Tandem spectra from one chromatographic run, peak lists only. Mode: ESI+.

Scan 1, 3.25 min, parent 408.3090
    Peak m/z        Abund
     81.0225         0.16
     94.0303         0.10
    136.0731         0.09
    150.0925         0.12
    178.1203         0.08
    195.0379         0.13
    214.1569         0.15
    215.1057         0.08
    221.1760         0.88
    250.1779         1.00
    266.1685         0.07
    266.1843         0.09
    307.2449         0.54
    325.2542         0.12
    326.2209         0.06
    362.2992         0.24
    367.2915         0.30
    408.3068         0.63

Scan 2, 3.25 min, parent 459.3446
    Peak m/z        Abund
     55.0601         0.01
     95.0868         0.02
    217.0184         0.05
    281.2240         0.04
    371.1864         0.06
    399.2498         0.03
    399.2709         0.09
    399.3240         0.17
    441.2998         0.05
    441.3561         0.05
    459.3448         1.00

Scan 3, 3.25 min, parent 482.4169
    Peak m/z        Abund
    207.0308         0.16
    223.0697         0.13
    225.0598         0.14
    281.0521         0.08
    341.3072         0.17
    341.3251         0.07
    381.1792         0.24
    381.2742         0.10
    433.2060         0.08
    441.3280         0.05
    464.3893         0.05
    465.3747         0.19
    482.4213         1.00

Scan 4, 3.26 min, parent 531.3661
    Peak m/z        Abund
    217.0184         0.10
    250.1769         0.34
    387.2788         0.08
    471.3214         0.11
    496.3985         0.09
    531.3682         1.00

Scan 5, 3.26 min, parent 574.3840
    Peak m/z        Abund
    135.0612         0.09
    195.0341         0.24
    197.0745         0.15
    384.9554         0.41
    388.9881         0.29
    400.9859         0.67
    418.9897         0.18
    450.9995         0.16
    462.9983         1.00
    479.0376         0.54
    515.3108         0.46
    533.2309         0.09
    539.0679         0.89
    557.0723         0.18
    574.3893         0.97

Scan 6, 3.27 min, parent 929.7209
    Peak m/z        Abund
    632.5825         0.13
    811.4913         0.11
    841.5066         0.11
    869.5072         0.28
    893.5784         0.04
    911.6181         0.38
    929.7171         1.00

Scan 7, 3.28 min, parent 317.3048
    Peak m/z        Abund
     57.0358         0.32
     57.0461         0.06
     57.0728         0.17
     57.0805         0.29
     71.0886         0.21
     75.0457         0.25
     75.0553         0.04
     85.1023         0.09
     93.0567         0.62
    102.0915         0.04
    139.1105         0.05
    256.9688         0.61
    317.3036         1.00

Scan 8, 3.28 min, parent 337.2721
    Peak m/z        Abund
     59.0616         0.01
     84.0837         0.02
    101.1069         0.03
    143.1558         0.27
    212.1593         0.02
    254.1533         0.02
    277.0293         0.12
    279.0902         0.08
    319.2781         0.07
    337.2707         1.00

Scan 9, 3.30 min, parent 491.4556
    Peak m/z        Abund
     81.0740         0.04
    116.9661         0.09
    166.0491         0.11
    195.0355         0.34
    210.1863         0.65
    227.2089         0.46
    408.1735         0.25
    431.2384         0.26
    433.3486         0.60
    491.4535         1.00

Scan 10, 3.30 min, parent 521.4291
    Peak m/z        Abund
     59.0636         0.23
    116.9707         0.32
    139.0522         0.07
    195.0363         0.54
    293.2136         0.51
    439.2030         0.50
    475.3850         0.26
    503.1440         0.13
    503.3766         1.00

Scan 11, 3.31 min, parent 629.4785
    Peak m/z        Abund
    195.0365         0.22
    223.0697         0.06
    356.0607         0.23
    356.0780         0.45
    371.1145         0.08
    372.1068         1.00
    525.3572         0.37
    528.2208         0.27
    569.1464         0.29
    611.4208         0.10
    611.4418         0.30

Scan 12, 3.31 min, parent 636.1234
    Peak m/z        Abund
    135.0625         0.08
    197.0800         0.20
    339.8866         0.13
    384.9532         0.14
    388.9908         0.14
    441.9876         0.47
    446.9703         0.23
    451.0002         0.24
    463.0018         0.35
    464.9757         0.07
    481.0053         0.06
    508.9860         0.09
    525.0160         0.75
    541.0457         0.45
    601.0851         1.00
    618.0073         0.37
    618.0583         0.06
    636.1226         0.37

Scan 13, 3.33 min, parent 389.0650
    Peak m/z        Abund
    116.9688         0.32
    134.9789         0.05
    195.0364         1.00
    371.0531         0.20
    389.0661         0.04

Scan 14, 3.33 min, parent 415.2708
    Peak m/z        Abund
     73.0477         0.04
    114.9486         0.05
    116.9697         0.19
    171.0006         0.04
    195.0368         0.26
    221.0359         0.05
    279.1932         0.03
    281.2160         0.39
    301.1448         0.12
    303.0899         0.32
    337.2379         0.06
    355.0688         0.45
    355.2518         0.47
    355.2850         0.06
    415.2762         1.00

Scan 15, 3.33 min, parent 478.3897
    Peak m/z        Abund
    140.0707         0.07
    164.0685         0.03
    176.0725         0.04
    176.0858         0.03
    195.0369         0.11
    386.3701         0.03
    414.3681         0.03
    432.3827         0.04
    442.3658         0.18
    460.3805         0.55
    478.3892         1.00

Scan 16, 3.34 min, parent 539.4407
    Peak m/z        Abund
     59.0637         0.45
    195.0388         0.03
    479.3295         0.04
    504.3894         0.04
    539.4409         1.00

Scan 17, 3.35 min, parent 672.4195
    Peak m/z        Abund
    194.0822         0.04
    195.0342         0.17
    442.3758         0.25
    460.3776         0.68
    476.7003         0.09
    478.3852         0.77
    531.3942         0.06
    531.4316         0.10
    547.0198         0.03
    612.2157         0.27
    654.4236         0.14
    672.4220         1.00

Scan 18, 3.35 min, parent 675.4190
    Peak m/z        Abund
    116.9685         0.05
    195.0356         1.00
    534.4219         0.07
    615.1667         0.05
    617.1842         0.05

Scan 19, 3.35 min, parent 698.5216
    Peak m/z        Abund
    217.0206         0.19
    218.0197         0.05
    261.2222         0.08
    277.2182         0.06
    309.1507         0.10
    335.2541         0.13
    355.0739         0.12
    491.3871         0.05
    503.3709         0.17
    504.3728         0.79
    529.3827         0.12
    545.3934         0.06
    611.4724         0.09
    613.4855         0.16
    629.4758         0.08
    638.3292         0.33
    663.2179         0.07
    698.5151         1.00

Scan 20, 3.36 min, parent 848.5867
    Peak m/z        Abund
    184.0718         0.02
    275.2031         0.02
    293.2108         0.07
    503.3481         0.02
    521.3469         0.16
    549.4836         0.02
    551.5063         0.02
    575.5036         0.04
    641.4390         0.03
    659.4519         0.09
    707.4901         0.01
    790.5464         0.01
    812.4847         0.02
    812.5854         0.02
    813.5481         0.14
    830.5214         0.01
    830.5715         0.05
    848.5774         1.00

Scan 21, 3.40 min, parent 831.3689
    Peak m/z        Abund
    116.9680         0.02
    195.0354         0.29
    442.9844         0.02
    581.2831         0.02
    618.0029         0.03
    619.0092         0.07
    637.0290         0.01
    637.3445         0.21
    813.0445         0.05
    813.5709         0.02
    828.6983         0.01
    831.3701         1.00

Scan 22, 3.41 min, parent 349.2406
    Peak m/z        Abund
    149.0231         0.02
    195.0353         0.12
    205.8752         0.01
    265.1810         0.12
    275.1458         0.03
    307.1655         0.06
    307.9789         0.10
    349.2413         1.00

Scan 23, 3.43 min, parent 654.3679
    Peak m/z        Abund
    353.1899         0.05
    525.1891         0.05
    581.2464         0.19
    637.3198         1.00
    654.3697         0.07

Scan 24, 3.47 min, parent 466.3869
    Peak m/z        Abund
    294.3092         0.12
    381.2850         0.09
    430.3669         0.20
    431.0871         0.20
    448.3743         1.00
    448.4192         0.05

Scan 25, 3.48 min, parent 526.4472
    Peak m/z        Abund
    137.1345         0.05
    326.9682         0.86
    365.3072         0.17
    402.9816         0.06
    405.3430         0.12
    415.0341         1.00
    431.0637         0.36
    463.3740         0.30
    491.3740         0.27
    509.3467         0.07
    526.4489         0.99

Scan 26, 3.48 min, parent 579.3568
    Peak m/z        Abund
    197.0838         0.02
    363.2570         0.36
    381.2709         0.04
    381.3001         0.02
    385.2183         0.03
    414.9884         0.02
    445.3650         0.03
    465.3044         0.03
    465.3379         0.02
    483.3151         0.12
    501.3286         0.21
    519.3321         0.07
    519.3557         0.11
    543.3373         0.18
    561.3414         0.12
    579.3554         1.00

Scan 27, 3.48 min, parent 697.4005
    Peak m/z        Abund
    217.0182         0.59
    503.3744         1.00
    523.9685         0.11
    554.2405         0.04
    581.2355         0.16
    585.9886         0.05
    637.2581         0.07
    637.3072         0.33
    662.0553         0.13
    697.4086         0.96

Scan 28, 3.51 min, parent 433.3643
    Peak m/z        Abund
    111.1195         0.05
    116.9688         0.19
    135.1166         0.06
    153.0574         0.30
    165.0871         0.09
    193.0846         0.09
    195.0365         1.00
    207.1451         0.10
    209.1165         0.43
    237.0768         0.17
    238.9995         0.54
    240.1474         0.11
    267.1577         0.11
    312.9253         0.06
    372.9847         0.07
    400.9877         0.14
    415.3173         0.17
    417.0355         0.10

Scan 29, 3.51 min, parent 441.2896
    Peak m/z        Abund
     98.9793         0.03
    149.1378         0.04
    259.2364         0.03
    281.0599         0.07
    305.2204         0.04
    307.2296         0.24
    381.2688         0.58
    405.3907         0.03
    413.3177         0.05
    423.3679         0.04
    441.2918         1.00

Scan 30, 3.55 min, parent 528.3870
    Peak m/z        Abund
    127.0386         0.09
    153.0541         0.08
    328.9682         0.25
    334.2151         0.09
    403.0400         0.12
    417.0324         0.21
    417.0474         0.11
    419.0641         0.07
    427.0105         0.21
    433.0692         0.11
    468.1370         0.08
    468.2107         0.16
    487.0315         0.10
    487.3821         0.06
    493.3575         0.17
    493.3854         0.16
    511.3388         0.23
    528.3891         1.00

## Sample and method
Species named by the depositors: Homo sapiens/Rattus norvegicus
Method: QTOF positive mode
Title: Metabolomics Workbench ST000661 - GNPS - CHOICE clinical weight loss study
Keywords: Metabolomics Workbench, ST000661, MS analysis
